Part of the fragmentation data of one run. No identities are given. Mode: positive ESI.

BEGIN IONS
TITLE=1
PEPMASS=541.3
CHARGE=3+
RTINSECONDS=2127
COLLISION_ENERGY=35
737.4 8
736.8 100
680.3 5
626.4 2
583.1 2
525.9 7
509.9 7
498.4 3
491.5 13
END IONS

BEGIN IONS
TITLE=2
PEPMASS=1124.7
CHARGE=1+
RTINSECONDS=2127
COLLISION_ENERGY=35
1106.6 25
1105.8 6
1096.8 2
1067.6 2
1066.6 100
1065.8 35
1062.8 3
1038.6 3
995.7 7
994.7 3
864.5 3
END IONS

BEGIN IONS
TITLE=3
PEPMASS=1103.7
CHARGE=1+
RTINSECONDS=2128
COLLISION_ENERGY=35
1085.7 42
1084.9 11
1075.7 5
1045.5 27
1044.7 6
990.5 7
972.6 12
894.3 8
893.5 17
892.4 10
876.4 4
861.2 5
747.5 6
731.3 4
667.4 83
666.3 100
665.3 43
649.4 21
648.4 31
647.3 19
608.5 9
607.3 6
515.1 5
505.1 10
487.4 13
486.3 19
485.4 10
391.4 4
END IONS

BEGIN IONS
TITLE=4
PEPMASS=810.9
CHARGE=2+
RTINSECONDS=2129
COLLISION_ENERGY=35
1222.7 3
1221.5 8
1166.7 4
1165.6 9
1164.6 18
1066.4 3
1065.4 7
994.5 4
802.1 3
793.6 9
792.8 4
788.1 15
764.5 3
737.5 12
736.6 100
728.0 3
722.6 13
680.9 6
680.1 53
666.1 14
456.3 3
308.2 2
END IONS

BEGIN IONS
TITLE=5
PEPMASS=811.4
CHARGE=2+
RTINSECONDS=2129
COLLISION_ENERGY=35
1223.6 3
1222.6 5
1221.6 5
1166.5 6
1165.5 13
1164.5 9
1066.6 7
1065.5 7
995.4 3
994.5 2
802.0 5
794.1 8
793.3 6
789.0 4
788.3 22
737.5 27
736.8 100
727.8 4
723.2 11
722.6 5
681.1 10
680.3 45
666.9 3
666.2 11
456.3 2
308.4 2
END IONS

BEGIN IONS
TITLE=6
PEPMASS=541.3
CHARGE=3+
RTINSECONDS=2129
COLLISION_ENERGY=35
737.5 7
736.7 100
680.3 6
626.4 2
526.0 4
509.8 9
498.0 5
491.5 13
482.3 2
END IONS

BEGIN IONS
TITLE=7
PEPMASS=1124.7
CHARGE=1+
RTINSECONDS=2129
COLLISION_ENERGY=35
1106.7 25
1105.6 13
1096.7 3
1095.7 3
1067.6 2
1066.6 100
1065.6 67
1038.7 4
995.6 7
994.6 6
949.7 2
END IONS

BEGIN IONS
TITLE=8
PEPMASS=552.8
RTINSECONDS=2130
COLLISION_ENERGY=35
547.0 14
543.4 12
541.7 100
538.3 29
533.5 55
532.6 13
529.6 25
498.0 15
489.6 27
481.1 34
472.5 10
468.2 35
460.9 16
457.0 41
451.7 28
443.1 22
439.8 18
438.9 11
425.9 33
421.6 9
414.6 9
396.5 11
390.7 10
381.3 13
365.3 14
332.8 10
325.2 16
324.3 45
END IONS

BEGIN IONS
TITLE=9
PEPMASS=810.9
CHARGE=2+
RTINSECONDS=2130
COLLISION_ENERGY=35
1222.6 5
1221.6 7
1165.6 11
1164.5 20
1066.6 5
1065.4 9
994.5 6
801.8 5
793.6 9
792.7 4
789.1 2
788.1 22
737.4 9
736.6 100
736.0 2
727.7 5
723.0 6
722.4 6
680.2 62
667.0 2
666.1 12
538.3 3
456.2 2
308.2 3
END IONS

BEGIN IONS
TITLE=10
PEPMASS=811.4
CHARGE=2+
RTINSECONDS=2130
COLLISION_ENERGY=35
1222.6 5
1221.6 3
1166.6 6
1165.5 17
1164.5 9
1067.7 2
1066.5 9
1065.4 5
995.5 3
994.7 2
802.6 3
801.9 5
793.6 7
788.4 22
737.5 31
736.7 100
728.5 4
723.1 13
722.4 4
681.4 6
680.5 43
679.9 11
667.1 3
666.2 13
308.2 3
END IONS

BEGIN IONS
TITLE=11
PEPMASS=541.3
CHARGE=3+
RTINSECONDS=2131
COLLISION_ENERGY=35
736.8 100
680.2 5
525.8 7
509.9 8
498.0 5
491.5 10
END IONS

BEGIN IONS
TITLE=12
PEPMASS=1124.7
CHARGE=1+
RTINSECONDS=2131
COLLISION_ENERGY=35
1106.7 26
1105.7 13
1096.7 4
1095.7 2
1066.6 100
1065.6 55
1038.7 3
995.6 7
994.6 5
END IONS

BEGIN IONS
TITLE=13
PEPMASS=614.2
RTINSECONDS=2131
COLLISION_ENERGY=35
605.8 22
605.0 33
597.5 12
596.7 100
595.6 20
590.9 20
581.1 8
568.7 24
567.5 36
566.9 45
539.2 40
525.5 13
521.5 10
519.7 19
514.6 13
456.5 22
452.3 35
451.0 41
414.5 8
400.4 21
399.8 9
398.4 15
375.2 14
371.1 20
365.3 8
271.1 17
237.2 12
213.2 9
END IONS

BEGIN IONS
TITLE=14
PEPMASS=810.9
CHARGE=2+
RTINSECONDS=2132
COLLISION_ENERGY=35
1222.6 7
1221.6 10
1165.6 21
1164.6 31
1066.5 6
1065.5 15
995.7 3
994.5 8
802.2 5
801.5 5
793.5 10
792.8 6
788.6 16
788.0 22
737.0 97
736.3 100
727.9 4
727.3 5
723.5 5
722.7 25
680.9 9
680.1 80
666.1 26
626.3 4
538.3 4
456.3 3
439.1 3
308.3 4
END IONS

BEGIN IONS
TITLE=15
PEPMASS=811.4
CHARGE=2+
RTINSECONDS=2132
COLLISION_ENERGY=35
1223.5 4
1222.6 7
1221.5 3
1166.7 6
1165.6 16
1164.5 13
1066.5 6
1065.5 7
995.4 3
994.4 4
801.9 10
794.0 8
793.2 7
788.6 18
787.9 5
737.5 32
736.7 100
736.1 7
728.6 4
727.7 4
722.7 13
681.6 4
680.9 9
680.2 54
667.0 5
666.2 16
538.4 3
439.2 3
END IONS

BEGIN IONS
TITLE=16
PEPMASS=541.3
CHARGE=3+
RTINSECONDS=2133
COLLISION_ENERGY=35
736.9 100
680.2 4
583.1 2
525.9 6
509.9 9
498.1 3
491.6 12
END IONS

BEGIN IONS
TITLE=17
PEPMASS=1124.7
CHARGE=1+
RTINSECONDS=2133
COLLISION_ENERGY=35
1106.7 24
1105.7 19
1096.7 4
1095.7 3
1067.6 3
1066.6 100
1065.7 84
1038.7 3
1037.6 3
995.8 7
994.7 6
864.6 2
END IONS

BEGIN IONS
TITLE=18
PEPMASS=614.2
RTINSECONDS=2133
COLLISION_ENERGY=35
597.1 32
596.2 100
591.9 11
591.3 13
582.3 15
581.4 13
580.4 13
567.1 26
566.3 11
557.1 18
547.3 8
539.4 15
517.4 13
489.3 14
456.3 24
452.3 20
451.6 22
450.6 30
449.8 10
448.1 19
439.2 8
415.2 13
401.6 7
400.3 28
399.3 28
398.5 12
375.2 9
368.5 9
END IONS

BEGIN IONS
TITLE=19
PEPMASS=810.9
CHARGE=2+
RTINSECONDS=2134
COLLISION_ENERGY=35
1222.6 4
1221.6 6
1165.5 8
1164.5 15
1066.4 3
1065.4 8
994.4 4
801.7 3
793.6 8
788.9 2
788.1 13
736.7 100
727.8 3
722.6 10
681.0 5
680.1 40
666.0 13
456.2 2
308.2 2
END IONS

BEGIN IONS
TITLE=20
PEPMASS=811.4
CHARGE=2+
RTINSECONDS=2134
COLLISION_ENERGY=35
1223.7 2
1222.6 7
1221.6 5
1166.7 4
1165.6 19
1164.5 11
1067.6 2
1066.6 6
1065.6 5
995.5 3
994.5 3
802.2 4
794.1 6
793.2 6
788.7 14
788.1 7
737.5 25
736.8 100
728.6 2
727.8 3
723.1 13
681.5 3
680.5 45
679.8 19
667.0 3
666.2 9
439.4 2
308.3 3
END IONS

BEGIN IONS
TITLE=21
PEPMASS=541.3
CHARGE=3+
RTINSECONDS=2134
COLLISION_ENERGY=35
737.4 9
736.8 100
680.5 5
525.9 6
509.9 11
498.2 4
491.5 13
END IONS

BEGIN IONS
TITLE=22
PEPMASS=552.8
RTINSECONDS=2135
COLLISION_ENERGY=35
541.8 100
538.4 17
535.9 25
533.4 38
530.0 24
528.0 71
521.2 24
519.8 15
518.4 42
510.9 20
508.1 18
504.4 39
496.6 16
491.4 16
487.2 23
481.2 20
466.2 32
460.3 25
457.0 35
451.5 68
441.4 15
439.7 16
426.3 16
425.7 36
408.8 16
392.3 17
325.2 15
324.2 36
END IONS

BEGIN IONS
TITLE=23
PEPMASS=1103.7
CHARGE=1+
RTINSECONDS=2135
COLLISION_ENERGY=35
1085.6 45
1084.8 14
1075.5 7
1045.4 33
1044.3 5
990.7 8
971.9 6
894.6 5
893.8 12
892.7 14
835.3 4
746.3 7
667.3 83
666.3 100
665.4 57
649.3 18
648.3 41
647.2 16
609.3 6
608.5 11
607.6 7
599.4 5
504.3 7
487.4 13
486.4 23
485.3 15
392.5 6
339.2 5
END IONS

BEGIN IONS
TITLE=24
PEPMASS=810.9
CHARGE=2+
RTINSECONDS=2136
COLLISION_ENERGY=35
1222.6 3
1221.6 7
1166.7 3
1165.6 11
1164.5 17
1066.5 3
1065.4 7
995.3 2
994.3 4
802.0 2
793.6 7
792.9 2
788.7 8
787.9 13
737.4 12
736.6 100
727.9 6
723.6 2
722.7 10
680.9 4
680.1 48
666.9 2
666.0 10
439.3 2
END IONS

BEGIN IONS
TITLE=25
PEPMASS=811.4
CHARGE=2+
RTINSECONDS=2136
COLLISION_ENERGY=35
1223.6 2
1222.6 6
1221.5 3
1166.4 6
1165.5 16
1164.5 13
1066.5 6
1065.5 5
995.5 2
994.4 3
802.6 3
801.8 5
793.9 6
793.2 5
789.1 7
788.3 17
737.5 29
736.7 100
728.3 4
723.5 4
722.8 11
681.0 11
680.2 49
666.5 12
665.8 5
308.3 3
END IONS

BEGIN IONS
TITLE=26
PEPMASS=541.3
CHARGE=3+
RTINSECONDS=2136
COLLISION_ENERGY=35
736.9 100
680.4 4
583.1 2
525.9 7
509.9 8
498.0 3
491.6 13
END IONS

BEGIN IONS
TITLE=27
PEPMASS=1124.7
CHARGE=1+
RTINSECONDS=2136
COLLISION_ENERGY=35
1106.6 27
1105.6 17
1096.6 4
1095.7 2
1066.6 100
1065.6 75
1038.6 3
1037.6 3
995.7 8
994.6 6
864.6 2
863.6 2
END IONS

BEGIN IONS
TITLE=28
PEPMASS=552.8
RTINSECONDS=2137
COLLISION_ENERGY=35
547.2 33
543.2 19
541.6 100
538.2 36
533.4 19
529.9 39
528.4 31
527.6 26
526.6 50
520.8 39
510.7 17
509.3 18
505.9 17
503.5 25
498.1 23
491.2 24
481.1 32
474.9 33
466.4 49
460.6 37
457.1 26
446.4 25
439.2 58
425.7 31
421.2 17
405.4 33
379.2 22
324.3 41
END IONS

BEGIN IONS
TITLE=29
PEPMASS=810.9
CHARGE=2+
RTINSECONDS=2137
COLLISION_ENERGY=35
1222.5 4
1221.5 6
1165.5 8
1164.5 16
1066.5 3
1065.5 7
994.4 3
801.7 3
794.2 2
793.4 9
788.1 14
736.7 100
727.7 4
723.2 7
722.4 6
681.0 4
680.1 49
666.1 12
308.3 3
END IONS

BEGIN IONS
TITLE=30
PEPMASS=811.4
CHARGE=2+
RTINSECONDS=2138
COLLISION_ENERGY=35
1223.6 3
1222.6 6
1221.6 9
1166.6 4
1165.5 16
1164.5 19
1066.5 6
1065.5 10
995.5 5
994.5 6
802.1 7
801.5 3
794.1 7
793.3 9
789.0 7
788.2 22
738.1 3
737.0 100
736.4 70
728.0 8
723.5 3
722.7 17
681.1 9
680.1 77
666.5 12
665.8 9
456.3 3
308.2 3
END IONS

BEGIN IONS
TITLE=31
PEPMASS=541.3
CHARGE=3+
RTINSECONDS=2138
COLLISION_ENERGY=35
736.9 100
680.3 6
525.9 5
510.0 7
498.0 3
491.6 11
END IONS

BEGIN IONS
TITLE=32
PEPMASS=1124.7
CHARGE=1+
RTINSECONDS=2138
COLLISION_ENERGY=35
1106.7 25
1105.8 9
1096.6 5
1067.7 2
1066.7 100
1065.7 44
1038.7 3
995.6 8
994.6 2
END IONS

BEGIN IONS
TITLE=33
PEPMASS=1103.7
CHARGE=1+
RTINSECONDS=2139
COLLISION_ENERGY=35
1085.7 43
1084.8 7
1075.4 6
1045.6 14
1045.0 15
990.5 5
972.5 11
894.5 5
893.5 13
892.3 4
861.4 3
835.4 7
667.4 76
666.3 100
665.2 33
649.3 16
648.3 32
647.3 14
632.2 4
608.4 10
607.3 4
536.2 6
504.3 5
487.2 9
486.3 25
485.2 20
340.3 7
339.1 5
END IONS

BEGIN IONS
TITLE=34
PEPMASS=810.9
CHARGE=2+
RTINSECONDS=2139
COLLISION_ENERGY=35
1222.7 6
1221.6 9
1166.6 5
1165.6 13
1164.5 29
1066.7 6
1065.5 13
994.5 6
801.4 4
793.9 3
793.2 14
789.0 3
788.2 26
780.6 3
737.0 70
736.4 100
727.8 4
723.1 9
722.4 11
680.5 28
679.9 42
666.2 21
626.3 2
611.5 2
538.3 4
456.3 3
439.2 4
308.2 3
END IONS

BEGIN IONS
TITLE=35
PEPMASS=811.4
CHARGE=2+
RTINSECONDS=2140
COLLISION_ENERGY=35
1223.6 3
1222.6 8
1221.6 4
1166.6 6
1165.6 17
1164.5 10
1067.4 3
1066.5 8
1065.5 4
995.5 5
802.0 5
793.7 9
789.1 11
788.3 18
737.6 38
736.8 100
728.2 4
723.6 5
722.8 10
680.9 20
680.3 41
667.1 5
666.2 11
308.3 2
END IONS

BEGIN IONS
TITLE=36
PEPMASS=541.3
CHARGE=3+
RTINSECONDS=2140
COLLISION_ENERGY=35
736.9 100
680.2 4
583.2 2
526.0 7
509.9 7
498.1 2
491.7 12
482.3 2
END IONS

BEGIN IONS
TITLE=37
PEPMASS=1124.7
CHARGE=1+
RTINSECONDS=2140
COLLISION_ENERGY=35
1106.7 27
1105.7 25
1096.6 3
1095.6 5
1066.6 95
1065.7 100
1062.8 2
1038.6 3
1037.7 3
995.7 7
994.7 7
864.6 2
863.6 2
END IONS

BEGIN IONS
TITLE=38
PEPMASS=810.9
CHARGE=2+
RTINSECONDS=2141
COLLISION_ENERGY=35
1222.6 8
1221.7 13
1166.6 6
1165.6 19
1164.5 29
1136.6 3
1066.5 9
1065.5 15
994.4 7
801.6 4
794.0 6
793.0 11
788.5 23
787.8 19
780.1 3
737.1 93
736.3 100
728.2 5
723.5 3
722.6 24
680.9 10
680.0 98
666.9 4
666.1 24
626.4 4
538.3 4
439.2 5
308.3 4
END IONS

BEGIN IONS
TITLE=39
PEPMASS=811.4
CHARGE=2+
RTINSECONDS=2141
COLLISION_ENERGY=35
1222.6 6
1221.5 4
1166.6 4
1165.5 10
1164.5 14
1066.5 5
1065.5 5
995.5 3
994.5 4
801.9 8
793.6 7
792.8 3
789.1 7
788.2 15
780.2 2
737.5 19
736.7 100
728.0 3
723.6 3
722.7 11
681.1 9
680.2 50
667.1 4
666.1 11
538.3 2
456.2 2
308.2 2
END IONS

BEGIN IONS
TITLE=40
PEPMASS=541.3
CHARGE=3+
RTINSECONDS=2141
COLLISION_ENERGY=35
736.9 100
680.2 6
583.0 3
525.9 7
509.8 9
498.0 4
491.6 14
END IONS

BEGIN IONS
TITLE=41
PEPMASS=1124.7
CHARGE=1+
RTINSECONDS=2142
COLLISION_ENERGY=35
1106.7 26
1105.6 20
1096.7 3
1095.6 3
1067.7 2
1066.6 100
1065.7 91
1038.6 4
1037.6 3
995.7 7
994.6 7
863.6 2
END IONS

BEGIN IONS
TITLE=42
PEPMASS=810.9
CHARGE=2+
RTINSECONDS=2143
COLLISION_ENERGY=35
1222.6 7
1221.6 15
1166.6 5
1165.6 17
1164.5 25
1066.6 6
1065.5 14
994.3 7
801.7 6
793.3 16
788.7 22
787.8 12
780.3 3
737.0 87
736.3 100
727.7 10
722.7 19
682.0 3
680.5 50
679.8 53
667.0 5
666.1 19
626.3 3
555.3 3
538.3 5
456.3 3
439.2 3
308.1 5
END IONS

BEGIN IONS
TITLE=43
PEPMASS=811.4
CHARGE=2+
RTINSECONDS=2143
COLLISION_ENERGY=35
1222.5 7
1221.5 5
1166.6 4
1165.6 15
1164.5 13
1066.6 5
1065.5 8
995.4 3
802.6 2
801.9 6
794.8 2
794.0 4
793.2 6
789.0 8
788.2 20
737.6 31
736.7 100
728.0 4
723.5 5
722.8 14
681.0 14
680.1 55
671.8 2
666.5 10
665.8 4
439.2 2
END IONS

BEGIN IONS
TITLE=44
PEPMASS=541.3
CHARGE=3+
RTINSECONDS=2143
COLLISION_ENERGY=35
736.8 100
680.3 6
526.0 5
510.0 6
498.4 2
491.6 12
END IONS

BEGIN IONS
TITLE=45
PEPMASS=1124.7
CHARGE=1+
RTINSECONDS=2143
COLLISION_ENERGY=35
1106.7 26
1105.7 14
1096.7 3
1067.7 2
1066.6 100
1065.7 68
1038.7 4
1037.6 2
995.6 6
994.6 6
864.6 2
END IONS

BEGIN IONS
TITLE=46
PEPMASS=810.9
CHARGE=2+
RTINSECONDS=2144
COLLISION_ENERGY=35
1222.7 5
1221.5 8
1165.5 9
1164.5 19
1066.5 5
1065.5 8
995.6 2
994.4 4
801.7 4
794.2 2
793.3 9
788.1 19
737.4 9
736.6 100
727.9 4
722.7 15
680.5 22
679.9 24
666.9 2
666.1 13
538.1 2
308.2 3
END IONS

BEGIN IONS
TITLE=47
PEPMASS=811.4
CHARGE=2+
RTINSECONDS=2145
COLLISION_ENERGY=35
1223.6 3
1222.6 9
1221.6 3
1166.5 6
1165.6 20
1164.6 11
1067.4 2
1066.6 6
1065.7 8
995.6 4
802.1 11
793.6 12
788.6 22
737.5 28
736.8 100
728.1 6
723.0 16
681.5 5
680.4 63
666.6 16
666.0 4
611.6 2
439.1 2
308.3 3
END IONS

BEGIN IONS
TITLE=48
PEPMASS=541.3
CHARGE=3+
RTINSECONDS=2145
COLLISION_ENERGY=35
737.5 7
736.8 100
680.3 4
583.1 2
525.8 6
509.8 9
498.0 3
491.5 14
END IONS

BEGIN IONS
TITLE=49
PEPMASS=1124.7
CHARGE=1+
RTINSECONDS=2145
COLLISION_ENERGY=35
1106.7 28
1105.7 20
1096.6 4
1095.7 3
1066.7 100
1065.8 95
1038.7 4
1037.7 2
995.6 7
994.6 6
864.6 2
863.5 2
END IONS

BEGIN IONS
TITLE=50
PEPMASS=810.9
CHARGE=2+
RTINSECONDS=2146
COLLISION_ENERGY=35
1222.5 6
1221.5 11
1166.7 4
1165.5 13
1164.5 24
1066.6 6
1065.5 11
995.5 3
994.4 6
801.5 4
794.5 3
793.5 12
792.9 4
789.1 4
788.2 27
737.0 74
736.3 100
728.2 3
727.4 3
722.6 19
681.4 3
680.1 69
671.6 2
666.1 16
538.4 3
456.3 4
439.2 3
308.1 2
END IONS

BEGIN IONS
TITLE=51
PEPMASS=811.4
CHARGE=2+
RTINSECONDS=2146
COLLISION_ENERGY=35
1222.6 5
1221.6 5
1166.5 5
1165.5 16
1164.5 12
1067.6 2
1066.5 5
1065.6 6
995.5 2
994.5 3
802.2 7
794.1 4
793.2 8
788.6 17
787.8 6
737.5 30
736.7 100
728.5 2
727.8 4
723.5 3
722.8 14
681.4 3
680.5 40
679.9 18
667.0 4
666.1 14
456.3 2
308.2 3
END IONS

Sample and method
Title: Comparison of leaf metabolites among spinach varieties 2
